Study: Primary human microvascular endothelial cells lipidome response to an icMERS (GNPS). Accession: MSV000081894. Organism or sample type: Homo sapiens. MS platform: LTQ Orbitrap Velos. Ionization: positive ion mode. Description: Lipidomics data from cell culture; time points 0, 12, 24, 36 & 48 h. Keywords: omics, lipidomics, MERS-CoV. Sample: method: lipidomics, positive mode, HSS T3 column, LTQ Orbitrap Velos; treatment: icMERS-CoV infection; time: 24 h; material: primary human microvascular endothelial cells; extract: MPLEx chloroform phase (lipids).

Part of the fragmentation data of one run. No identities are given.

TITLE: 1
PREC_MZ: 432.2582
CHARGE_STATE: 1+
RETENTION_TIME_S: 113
415.2198   100
414.1220   10
397.1630   10
387.2488   36
369.2318   31
355.2920   6
323.2172   10
321.0427   7
302.2818   6
299.3325   9
157.1259   8
123.1444   6
113.1070   6
111.1384   10
END

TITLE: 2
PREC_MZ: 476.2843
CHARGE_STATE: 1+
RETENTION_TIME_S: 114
460.3410   63
459.3643   100
442.1575   38
432.2733   29
419.8515   30
417.2414   20
414.3990   34
413.4775   20
407.4662   22
403.1428   18
389.2032   25
357.4227   21
349.0097   16
264.2137   15
END

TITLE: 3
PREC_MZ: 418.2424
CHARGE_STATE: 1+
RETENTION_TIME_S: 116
401.1501   100
400.0291   13
383.2868   44
373.3118   73
355.2349   69
347.3498   15
337.2814   17
231.1149   9
215.2312   11
159.1989   9
153.0779   12
123.1078   19
111.1012   20
95.0717   11
END

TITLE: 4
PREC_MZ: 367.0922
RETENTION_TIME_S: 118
350.3192   9
349.2704   47
339.9058   31
331.1789   12
321.3002   4
311.1622   5
309.0706   100
307.2249   13
293.3104   6
257.2210   6
237.1794   12
235.1269   6
209.1691   4
123.1022   8
END

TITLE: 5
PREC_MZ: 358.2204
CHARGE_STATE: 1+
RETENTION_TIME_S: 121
342.2494   58
341.2434   100
323.0440   24
317.3660   34
301.0626   12
278.2007   16
271.1647   36
267.2685   40
255.0688   26
249.2780   19
177.1296   18
164.1414   20
128.0098   14
111.1032   13
END

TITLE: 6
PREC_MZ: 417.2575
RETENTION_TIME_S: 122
400.2627   100
399.2375   95
381.9830   24
374.1376   22
372.2153   38
371.2965   25
361.2009   81
359.1461   34
357.0798   23
354.3597   28
353.4302   24
341.0229   27
336.1418   21
277.1837   24
END

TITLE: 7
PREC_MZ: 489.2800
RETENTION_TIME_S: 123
480.9864   39
477.6874   18
472.3242   100
471.0622   59
454.2985   36
444.2430   50
433.0429   19
431.1007   16
426.2386   19
394.8644   15
388.9415   17
384.2273   17
358.3683   15
207.0869   18
END

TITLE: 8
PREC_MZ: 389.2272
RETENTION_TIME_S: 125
372.3151   100
371.0922   85
354.2980   30
353.2794   22
345.9172   19
345.0751   21
344.1930   48
326.1675   13
321.9384   11
307.0871   12
303.0617   11
283.0810   20
228.0492   12
165.1411   22
END

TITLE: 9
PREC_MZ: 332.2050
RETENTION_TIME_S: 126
315.1580   100
314.3041   11
304.2647   5
297.3355   9
290.2910   4
287.2007   44
272.2964   9
269.0942   29
255.1232   7
227.2565   5
213.2709   5
185.2382   13
127.1184   5
123.1546   8
END

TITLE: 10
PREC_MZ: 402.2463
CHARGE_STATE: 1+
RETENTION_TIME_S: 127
385.1656   100
384.4185   62
365.3359   8
358.9677   9
357.2280   95
349.3283   9
343.0874   11
339.1680   56
325.3367   10
321.1653   12
281.2280   10
243.1317   9
159.1508   8
156.8679   14
END

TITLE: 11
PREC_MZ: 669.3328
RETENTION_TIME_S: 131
652.1403   100
650.7567   6
638.0424   5
611.1753   8
609.4184   5
607.0483   7
595.3018   4
557.4948   6
483.3515   13
468.3293   4
340.0109   30
337.3458   8
295.2258   68
277.2713   10
END

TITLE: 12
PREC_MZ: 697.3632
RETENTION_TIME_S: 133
680.4191   77
679.5970   35
662.5048   5
639.6746   6
634.6373   6
523.2559   4
512.3618   4
483.3654   4
481.9588   6
451.3982   7
419.1089   3
340.1058   22
323.3964   100
305.2753   25
END

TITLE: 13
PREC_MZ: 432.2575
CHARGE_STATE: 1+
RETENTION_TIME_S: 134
417.2371   96
416.1839   19
399.0724   35
389.2150   100
371.1996   71
360.1847   15
331.2928   20
304.1365   36
171.1272   14
169.1260   36
167.1160   18
157.1331   13
113.1487   25
99.1144   15
END

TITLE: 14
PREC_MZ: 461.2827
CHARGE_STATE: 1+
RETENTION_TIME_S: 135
445.2225   100
444.5341   22
427.2241   24
417.4168   27
403.2513   6
399.3185   33
385.4383   12
332.2628   12
287.2902   6
211.1872   8
169.1466   10
153.1782   12
115.1405   6
109.1507   7
END

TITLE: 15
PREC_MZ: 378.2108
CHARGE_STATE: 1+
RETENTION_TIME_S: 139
368.0357   20
361.2925   100
360.3424   67
343.1527   30
333.1508   44
315.1488   39
311.1991   27
248.2290   44
157.1476   34
113.1187   41
111.1467   37
101.1294   33
99.0342   58
97.1032   28
END

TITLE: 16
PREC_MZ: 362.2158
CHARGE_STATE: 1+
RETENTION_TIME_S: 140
345.2666   100
344.0959   20
317.2122   37
305.0215   6
302.2090   7
299.2452   24
235.1540   9
195.1284   7
157.0924   13
141.0834   12
139.1499   8
113.0123   22
99.0848   18
97.1087   6
END

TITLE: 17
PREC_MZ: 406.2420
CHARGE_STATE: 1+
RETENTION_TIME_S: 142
389.2923   82
388.4608   66
371.2426   17
361.2072   50
346.3380   12
343.1702   63
325.2024   29
318.2762   14
303.2473   17
276.2588   100
243.2442   12
219.2214   13
157.1061   24
111.0462   17
END

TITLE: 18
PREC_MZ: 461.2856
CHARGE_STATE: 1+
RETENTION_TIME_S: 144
444.2193   100
443.2330   62
403.4936   25
390.1922   17
387.3040   20
363.1380   19
341.3155   15
335.8409   22
329.3585   36
321.0134   14
303.3250   21
289.2230   26
255.1214   18
141.1116   41
END

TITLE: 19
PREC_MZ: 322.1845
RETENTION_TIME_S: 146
305.2194   100
304.3081   89
287.1955   68
281.2439   19
278.2096   10
277.0593   57
261.1766   10
259.2754   22
237.0302   11
235.2697   16
223.1830   26
165.0509   17
155.0136   17
123.0560   13
END

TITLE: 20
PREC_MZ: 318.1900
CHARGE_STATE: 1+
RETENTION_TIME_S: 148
318.1926   8
301.1480   100
300.3311   17
283.1291   18
273.1357   24
255.2250   10
171.1302   8
169.0931   8
157.1557   20
115.1509   7
113.1016   11
109.0841   6
99.1119   14
97.1167   8
END

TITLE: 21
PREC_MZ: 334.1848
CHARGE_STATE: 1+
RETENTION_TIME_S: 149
317.2356   63
299.1247   41
298.2270   29
289.2434   97
271.2993   72
257.2442   78
208.0828   44
192.0977   31
171.1900   66
149.0806   30
127.1433   40
113.0806   89
101.0603   51
97.1310   100
END

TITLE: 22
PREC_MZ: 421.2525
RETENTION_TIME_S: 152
404.3999   12
403.2764   53
386.1167   4
385.3297   7
376.1995   100
361.0849   4
358.1068   6
347.3188   5
340.2763   4
301.3300   5
291.2857   5
251.2008   4
209.2517   5
155.1574   4
END

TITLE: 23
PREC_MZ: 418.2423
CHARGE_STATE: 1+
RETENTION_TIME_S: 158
415.0067   9
403.2572   100
402.1690   41
385.2669   22
375.3030   33
357.2741   43
339.9432   11
327.0862   10
321.1360   11
300.9769   10
290.2674   23
141.1456   19
137.1755   10
99.0603   16
END

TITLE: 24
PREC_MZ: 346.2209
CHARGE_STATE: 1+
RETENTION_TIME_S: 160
329.2807   100
328.2302   48
314.2420   7
301.2613   86
295.2155   17
293.1310   6
286.0295   8
283.0644   9
257.0629   9
249.8210   23
218.9509   20
171.1101   14
141.0753   11
99.0613   10
END

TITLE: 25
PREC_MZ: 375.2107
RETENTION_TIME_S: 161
367.1342   35
366.3335   12
358.1717   57
357.2168   100
340.2421   12
339.2791   16
330.2719   37
329.3015   16
317.2875   9
311.9854   13
295.1112   10
293.2435   8
199.2319   9
187.2240   11
END

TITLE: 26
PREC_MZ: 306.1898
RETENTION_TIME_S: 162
289.1753   100
288.2175   71
271.2197   19
264.1093   6
262.1625   11
261.1707   15
260.2096   12
250.1801   6
243.1521   12
229.0661   8
226.1367   5
185.2338   6
171.1861   6
123.1037   6
END

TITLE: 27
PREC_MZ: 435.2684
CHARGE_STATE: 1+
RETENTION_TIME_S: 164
428.2714   35
419.2064   50
418.2502   100
404.1907   10
401.2705   18
400.2630   8
392.3125   16
391.1876   13
390.1948   15
380.2315   9
376.3201   13
373.2457   10
335.1305   8
334.1183   19
END

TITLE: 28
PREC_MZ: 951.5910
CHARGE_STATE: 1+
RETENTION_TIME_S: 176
477.2796   52
476.3304   100
475.3363   64
421.2354   21
420.2521   51
419.2278   40
365.1699   17
364.1838   49
363.2057   52
308.1166   9
307.1142   13
252.0497   4
251.0353   9
END

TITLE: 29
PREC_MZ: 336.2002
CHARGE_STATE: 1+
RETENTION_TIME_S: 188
319.1994   73
318.2402   100
301.2560   17
285.2119   7
276.1137   8
251.2498   20
201.1428   10
189.1644   8
169.1796   22
155.1631   10
115.0905   15
101.1325   21
99.0728   7
97.0874   16
END

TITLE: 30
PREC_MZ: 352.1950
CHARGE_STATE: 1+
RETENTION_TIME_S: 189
335.2204   16
334.2337   100
317.1965   11
289.0083   17
278.2982   9
222.0953   19
131.0587   10
123.1024   8
121.1173   10
115.0831   8
113.1298   10
101.0585   10
99.1185   10
97.1087   14
END

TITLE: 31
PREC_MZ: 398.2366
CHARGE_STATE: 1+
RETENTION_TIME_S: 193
390.4288   19
389.7304   32
381.2554   72
380.2626   100
363.2370   77
355.1354   9
353.3097   20
352.1922   7
329.1774   23
295.2384   26
160.1039   19
123.0199   9
99.0797   9
97.1204   12
END

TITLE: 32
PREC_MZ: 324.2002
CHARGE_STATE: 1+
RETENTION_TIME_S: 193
316.2649   23
307.2729   34
306.2131   100
296.1868   5
289.2222   21
288.1777   9
279.1953   14
277.9802   13
265.2778   4
223.1728   4
195.0677   4
137.1538   5
125.0849   4
99.1187   7
END

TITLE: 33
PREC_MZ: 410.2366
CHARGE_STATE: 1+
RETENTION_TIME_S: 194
393.3293   24
392.3216   100
391.4607   14
375.2807   11
374.3734   9
365.3388   10
347.3486   11
329.2886   12
141.1679   8
131.0445   12
123.0692   17
115.0587   10
113.1232   8
97.1086   14
END

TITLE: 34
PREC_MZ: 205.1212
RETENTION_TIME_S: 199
188.0407   16
187.1394   100
177.1034   34
163.0814   42
161.1575   14
159.1310   14
149.0419   49
145.0968   8
141.1282   7
135.0837   17
123.1273   14
121.1087   14
109.1308   14
95.1296   8
END

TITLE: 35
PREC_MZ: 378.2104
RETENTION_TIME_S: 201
361.1614   92
360.2309   100
343.2712   14
315.1963   8
292.2199   58
248.2084   15
157.1290   9
141.1263   12
139.1512   9
123.0718   20
115.1008   18
113.0923   16
99.0457   27
97.1008   20
END

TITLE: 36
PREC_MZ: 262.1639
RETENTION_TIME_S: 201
245.1899   28
244.1845   11
227.1072   20
217.1203   100
127.1123   7
113.1314   3
99.0606   4
END

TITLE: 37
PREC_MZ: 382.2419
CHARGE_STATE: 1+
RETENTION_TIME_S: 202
365.3157   30
364.2472   100
350.2738   10
347.2438   12
346.3047   9
337.2017   11
336.3877   8
327.1110   5
294.2447   6
285.1915   7
155.0962   8
141.1080   6
125.1472   7
123.0678   10
END

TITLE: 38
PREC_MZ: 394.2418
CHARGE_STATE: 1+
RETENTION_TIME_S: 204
377.2780   100
376.4284   15
318.2069   11
END

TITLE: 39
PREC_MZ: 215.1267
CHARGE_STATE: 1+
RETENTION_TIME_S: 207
198.1117   17
197.0701   70
187.1180   21
181.0780   14
169.1773   9
159.1001   10
157.1531   16
155.1002   15
137.0627   10
123.0645   43
121.0766   15
97.0585   100
95.0953   11
74.0888   8
END

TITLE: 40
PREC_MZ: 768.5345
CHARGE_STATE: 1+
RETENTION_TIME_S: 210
751.5164   100
733.6285   4
393.2549   14
376.4435   13
END

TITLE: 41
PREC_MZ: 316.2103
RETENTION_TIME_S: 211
299.1483   58
298.1865   22
284.1546   5
281.1674   17
271.2611   5
263.2069   5
260.0883   11
255.1375   7
253.0315   8
216.1070   100
184.1292   16
176.0658   17
123.1592   16
102.0944   75
END

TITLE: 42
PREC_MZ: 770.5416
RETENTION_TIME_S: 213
753.5671   100
752.4550   21
740.8496   4
739.8495   4
735.5571   10
734.6083   3
717.5057   8
703.5811   3
395.3906   8
394.3080   10
393.2562   7
377.3528   6
376.4269   7
END

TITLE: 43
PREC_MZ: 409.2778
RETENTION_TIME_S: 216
392.2731   100
391.2943   55
377.1934   5
373.3191   5
363.2827   3
361.3453   3
333.3094   9
309.2223   11
308.3085   3
293.2979   26
292.2193   9
174.1676   5
123.0633   4
END

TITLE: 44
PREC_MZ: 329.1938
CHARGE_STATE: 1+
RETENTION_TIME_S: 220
312.1943   46
311.2293   85
297.1572   16
293.3201   11
283.2531   10
271.2453   8
269.1539   13
255.1767   8
252.9429   100
251.0310   55
211.0867   8
187.1273   10
175.0508   13
123.0970   11
END

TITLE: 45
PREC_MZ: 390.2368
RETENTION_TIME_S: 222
373.1873   8
372.2388   14
362.2552   5
307.1324   17
306.1931   100
223.0945   4
END

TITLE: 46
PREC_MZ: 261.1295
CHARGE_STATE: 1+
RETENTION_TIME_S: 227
244.1515   10
243.1751   100
233.1872   15
229.1752   7
219.1907   13
217.1873   16
215.1470   29
205.1145   22
203.1789   16
201.1605   8
187.2424   7
185.2287   8
149.1018   14
139.0516   14
END

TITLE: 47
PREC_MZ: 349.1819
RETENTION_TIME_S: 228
331.2312   74
317.1430   12
303.2370   18
291.1865   100
289.1530   46
275.2872   17
266.9868   11
265.2437   8
261.2301   25
249.1409   27
235.1112   19
233.2509   11
221.2188   9
193.0577   12
END

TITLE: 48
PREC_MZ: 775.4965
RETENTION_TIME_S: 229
400.2460   58
399.2433   100
398.2400   59
END

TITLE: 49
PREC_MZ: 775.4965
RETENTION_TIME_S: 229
400.2643   57
399.3086   100
398.3605   60
END

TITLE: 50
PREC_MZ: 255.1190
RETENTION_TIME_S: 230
237.1760   55
223.1076   7
219.2061   4
209.1509   6
197.1190   12
195.1328   20
187.0649   11
181.0887   100
173.0844   7
167.2161   3
138.0308   8
137.0223   40
123.0289   56
END

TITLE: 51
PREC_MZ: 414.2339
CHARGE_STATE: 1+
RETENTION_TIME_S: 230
397.2533   100
396.3951   46
395.3652   12
357.2300   24
356.1960   34
355.3625   13
354.2160   33
353.2227   35
340.2986   14
332.2747   24
295.1915   16
281.2259   28
237.0486   11
221.1010   13
END

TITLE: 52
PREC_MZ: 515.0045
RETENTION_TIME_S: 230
268.9977   88
186.9949   100
104.9918   27
END

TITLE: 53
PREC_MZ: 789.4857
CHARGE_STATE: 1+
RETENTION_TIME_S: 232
414.2346   56
398.2397   100
END

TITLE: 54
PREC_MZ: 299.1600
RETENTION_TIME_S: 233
299.1588   100
255.1327   3
225.1453   5
217.1169   5
217.0803   16
211.0934   2
183.0621   5
181.0828   2
167.1036   4
139.0724   2
138.0645   2
135.0024   33
123.0412   2
104.9916   2
END

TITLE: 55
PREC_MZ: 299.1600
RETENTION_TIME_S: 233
281.2300   45
267.1848   16
253.1266   9
243.0660   13
239.0596   25
225.1550   37
217.0587   100
211.0687   17
197.0590   9
183.0822   14
181.1463   20
167.0399   38
135.0043   38
123.1169   11
END

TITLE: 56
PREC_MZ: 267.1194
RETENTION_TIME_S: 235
249.1705   100
235.1544   16
231.1908   20
221.2548   16
209.0782   77
207.1339   26
197.1208   51
193.1045   81
185.1078   19
179.1030   46
169.1643   20
153.0953   15
123.1250   16
121.1412   9
END

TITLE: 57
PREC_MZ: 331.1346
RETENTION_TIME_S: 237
331.1333   100
301.1700   1
275.0718   1
231.2200   1
229.1573   1
175.0150   2
166.9169   3
164.9200   5
159.0794   1
128.9531   3
107.8680   1
98.9838   4
END

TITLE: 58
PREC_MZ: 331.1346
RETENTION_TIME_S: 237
314.1723   26
313.2881   100
289.3098   16
285.2562   15
275.0815   55
273.2344   33
271.2023   56
257.1410   44
256.2185   22
255.0713   28
253.0653   43
248.9863   48
231.2201   16
177.0248   15
END

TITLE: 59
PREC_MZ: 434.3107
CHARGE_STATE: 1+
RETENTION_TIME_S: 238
434.3098   37
376.2583   100
291.9391   7
290.7435   8
233.8495   10
149.9082   8
128.9530   13
END

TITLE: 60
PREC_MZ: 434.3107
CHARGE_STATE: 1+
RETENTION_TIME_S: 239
425.7541   13
417.2213   82
416.3008   47
399.2190   14
389.3286   39
388.2677   15
376.2548   100
375.2194   8
371.3245   10
352.9648   12
334.7748   13
323.0268   12
319.2878   8
158.1329   13
END
